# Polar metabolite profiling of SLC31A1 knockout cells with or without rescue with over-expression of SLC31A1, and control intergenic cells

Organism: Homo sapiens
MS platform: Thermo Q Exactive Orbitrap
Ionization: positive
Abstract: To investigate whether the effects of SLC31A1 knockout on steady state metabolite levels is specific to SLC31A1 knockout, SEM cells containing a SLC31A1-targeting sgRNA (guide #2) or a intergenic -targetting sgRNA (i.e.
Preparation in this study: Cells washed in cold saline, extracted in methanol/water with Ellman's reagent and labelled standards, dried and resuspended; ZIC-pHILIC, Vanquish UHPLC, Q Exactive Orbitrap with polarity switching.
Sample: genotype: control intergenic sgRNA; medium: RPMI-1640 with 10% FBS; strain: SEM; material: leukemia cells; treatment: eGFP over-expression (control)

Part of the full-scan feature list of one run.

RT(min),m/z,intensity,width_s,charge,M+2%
3.50,422.977,3.0e5,25,-,-
3.50,106.086,2.9e5,13,-,-
3.50,240.142,2.9e5,94,-,-
3.50,193.133,2.8e5,105,-,-
3.50,346.079,2.6e5,10,-,-
3.50,212.103,2.5e5,45,-,-
3.50,247.115,2.3e5,21,-,-
3.50,532.015,2.3e5,19,-,-
3.50,289.075,1.8e5,13,-,-
3.50,573.260,1.5e5,16,-,-
3.53,153.066,9.2e5,21,-,-
3.53,175.053,6.6e5,14,-,-
3.53,243.206,6.1e5,29,-,-
3.53,599.057,4.3e5,24,-,-
3.53,340.060,4.2e5,30,-,-
3.53,393.065,3.7e5,19,-,-
3.53,272.060,3.7e5,13,-,-
3.53,144.065,3.1e5,65,-,-
3.53,164.131,2.2e5,16,-,-
3.53,729.080,2.1e5,19,-,-
3.53,499.882,2.1e5,22,-,-
3.55,315.088,3.8e5,16,-,-
3.55,194.084,3.4e5,51,-,-
3.55,142.086,1.6e5,16,-,-
3.58,211.140,1.4e6,49,-,-
3.58,167.081,1.2e6,21,-,-
3.58,900.860,5.9e5,19,1,39
3.58,227.103,3.7e5,88,-,-
3.58,400.244,2.2e5,99,-,-
3.58,222.156,2.2e5,11,-,-
3.58,71.060,1.9e5,32,-,-
3.58,79.029,1.6e5,13,-,-
3.58,912.846,1.5e5,13,-,-
3.60,150.066,1.9e6,13,-,-
3.60,126.055,1.5e6,27,-,-
3.60,114.066,8.7e5,43,-,-
3.60,215.054,7.1e5,17,-,-
3.60,116.070,5.6e5,40,-,-
3.60,373.169,4.8e5,35,-,-
3.60,894.851,3.4e5,16,1,-
3.60,489.228,2.9e5,54,-,-
3.60,126.128,2.8e5,21,-,-
3.60,500.876,2.6e5,35,-,-
3.60,155.054,2.5e5,14,-,-
3.60,147.076,2.3e5,30,-,-
3.60,111.001,2.3e5,10,-,-
3.60,790.561,2.1e5,33,-,-
3.60,129.102,2.1e5,35,-,-
3.60,87.623,1.9e5,24,-,-
3.60,128.028,1.9e5,10,-,-
3.60,247.201,1.8e5,57,-,-
3.60,817.650,1.6e5,19,-,-
3.60,383.217,1.6e5,17,-,-
3.60,233.150,1.6e5,48,-,-
3.63,878.878,2.4e6,21,1,31
3.63,109.040,1.7e6,13,-,-
3.63,177.098,1.4e6,17,-,-
3.63,153.113,7.9e5,6,-,-
3.63,513.020,7.8e5,21,-,-
3.63,234.077,6.2e5,102,-,-
3.63,86.096,4.2e5,25,-,-
3.63,445.201,3.8e5,30,-,-
3.63,133.072,3.3e5,19,-,-
3.63,113.075,3.0e5,13,-,-
3.63,309.065,2.9e5,17,-,-
3.63,146.069,2.9e5,16,-,-
3.63,230.976,2.7e5,11,-,-
3.63,152.118,2.1e5,11,-,-
3.63,200.077,1.8e5,8,-,-
3.63,262.201,1.7e5,41,-,-
3.66,498.879,1.0e6,33,-,-
3.66,377.145,3.3e5,22,-,-
3.68,114.068,3.8e5,14,-,-
3.68,594.998,3.7e5,13,-,-
3.68,229.091,3.7e5,19,-,-
3.68,353.129,1.9e5,14,-,-
3.68,257.150,1.5e5,35,-,-
3.71,203.139,9.5e5,40,-,-
3.71,573.016,6.5e5,19,1,18
3.71,868.887,5.5e5,16,1,30
3.71,113.067,3.4e5,14,-,-
3.71,563.026,2.7e5,11,-,-
3.71,163.082,2.6e5,16,-,-
3.71,657.048,2.6e5,22,-,-
3.71,119.090,2.3e5,96,-,-
3.71,128.090,2.2e5,29,-,-
3.71,290.269,2.0e5,110,-,-
3.74,103.086,1.9e6,8,-,-
3.74,873.922,9.2e5,25,1,39
3.74,440.943,5.2e5,21,-,-
3.74,251.081,3.6e5,32,-,-
3.74,134.060,3.0e5,19,-,-
3.74,108.056,2.0e5,27,-,-
3.74,189.098,2.0e5,16,-,-
3.74,124.076,1.5e5,17,-,-
3.76,157.072,2.5e6,35,-,-
3.76,152.070,2.2e6,17,1,-
3.76,482.905,2.0e6,32,1,16
3.76,121.039,1.8e6,35,1,-
3.76,846.905,7.0e5,25,1,33
